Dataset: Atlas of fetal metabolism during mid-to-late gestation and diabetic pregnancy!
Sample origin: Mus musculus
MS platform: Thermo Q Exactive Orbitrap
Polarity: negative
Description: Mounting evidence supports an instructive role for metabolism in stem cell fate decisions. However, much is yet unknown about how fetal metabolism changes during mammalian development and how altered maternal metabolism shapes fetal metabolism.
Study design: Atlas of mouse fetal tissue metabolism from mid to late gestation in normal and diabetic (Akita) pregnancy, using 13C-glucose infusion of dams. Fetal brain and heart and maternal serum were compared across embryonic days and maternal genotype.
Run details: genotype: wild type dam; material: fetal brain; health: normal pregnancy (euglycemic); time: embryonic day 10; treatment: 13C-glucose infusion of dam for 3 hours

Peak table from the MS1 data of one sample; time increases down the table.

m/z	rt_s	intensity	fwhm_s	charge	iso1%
100.969	1107	7.8e4	36	-	-
182.936	1107	7.0e4	111	-	-
99.005	1107	6.5e4	57	-	-
134.984	1111	1.4e5	60	-	-
673.761	1111	1.3e5	13	-	-
620.780	1111	1.0e5	13	-	-
140.972	1111	7.9e4	33	-	-
140.996	1111	7.8e4	36	-	-
746.744	1111	4.7e4	47	-	-
116.927	1111	4.6e4	14	-	-
122.952	1114	2.8e5	39	-	-
500.822	1114	2.8e5	17	-	-
562.795	1114	2.4e5	17	-	-
100.973	1114	2.2e5	17	-	-
840.696	1114	2.1e5	17	-	-
100.988	1114	1.9e5	39	-	-
188.911	1114	1.6e5	23	-	-
734.731	1114	1.5e5	17	-	-
359.868	1114	1.4e5	20	-	-
302.889	1114	1.1e5	14	-	-
180.956	1114	5.3e4	20	-	-
178.974	1114	5.2e4	53	-	-
372.876	1117	2.5e5	23	-	-
394.858	1117	2.5e5	20	-	-
328.886	1117	2.4e5	20	-	-
293.897	1117	2.2e5	23	-	-
363.858	1117	2.1e5	10	-	-
644.741	1117	1.4e5	17	-	-
578.769	1117	1.1e5	13	-	-
212.956	1117	8.1e4	27	-	-
182.991	1117	4.6e4	210	-	-
538.777	1121	2.6e5	13	-	-
253.905	1121	2.1e5	24	-	-
516.795	1121	2.0e5	17	-	-
424.827	1121	1.8e5	13	-	-
146.985	1121	1.2e5	44	-	-
371.845	1121	1.0e5	17	-	-
204.920	1121	9.1e4	27	-	-
309.892	1121	5.7e4	17	-	-
410.832	1124	2.3e5	24	-	-
266.912	1124	2.3e5	30	-	-
554.751	1124	1.7e5	20	-	-
344.860	1124	1.5e5	30	-	-
116.970	1124	1.0e5	27	-	-
269.900	1124	9.7e4	24	-	-
375.842	1124	9.7e4	20	-	-
138.934	1124	9.5e4	27	-	-
440.800	1124	9.2e4	14	-	-
203.928	1124	9.2e4	27	-	-
472.831	1124	8.8e4	20	-	-
282.902	1124	5.2e4	27	-	-
98.946	1124	4.0e4	17	-	-
125.003	1124	3.9e4	41	-	-
238.888	1124	3.4e4	37	-	-
488.779	1127	2.1e5	24	-	-
532.769	1127	1.8e5	24	-	-
309.871	1127	1.2e5	24	-	-
163.935	1127	1.1e5	31	-	-
138.959	1127	9.5e4	31	-	-
204.945	1127	8.2e4	34	-	-
204.904	1127	8.2e4	20	-	-
572.723	1127	5.6e4	24	-	-
390.848	1127	5.5e4	24	-	-
534.768	1127	5.3e4	17	-	-
676.688	1127	5.2e4	17	-	-
510.787	1127	5.2e4	24	-	-
198.961	1127	4.9e4	27	-	-
490.778	1127	4.2e4	24	-	-
138.917	1127	3.7e4	20	-	-
271.877	1127	3.6e4	17	-	-
798.626	1127	3.5e4	27	-	-
220.943	1127	3.4e4	20	-	-
184.946	1127	2.7e4	24	-	-
269.879	1131	2.8e5	27	-	-
244.930	1131	2.3e5	34	-	-
548.743	1131	2.1e5	24	-	-
116.972	1131	1.9e5	24	-	-
570.725	1131	1.7e5	24	-	-
504.753	1131	1.5e5	27	-	-
366.867	1131	1.4e5	24	-	-
116.954	1131	1.3e5	37	-	-
360.834	1131	1.3e5	24	-	-
406.821	1131	1.2e5	24	-	-
325.844	1131	7.7e4	24	-	-
428.803	1131	7.0e4	20	-	-
159.964	1131	6.7e4	27	-	-
285.873	1131	6.7e4	24	-	-
692.662	1131	6.5e4	24	-	-
160.940	1131	6.4e4	24	-	-
160.970	1131	6.0e4	17	-	-
391.816	1131	6.0e4	27	-	-
550.741	1131	5.3e4	24	-	-
204.990	1131	5.2e4	34	-	-
814.599	1131	4.9e4	24	-	-
189.931	1131	4.8e4	30	-	-
670.680	1131	4.5e4	31	-	-
97.963	1131	4.2e4	34	-	-
626.690	1131	4.1e4	17	-	-
287.851	1131	4.0e4	21	-	-
141.953	1131	4.0e4	27	-	-
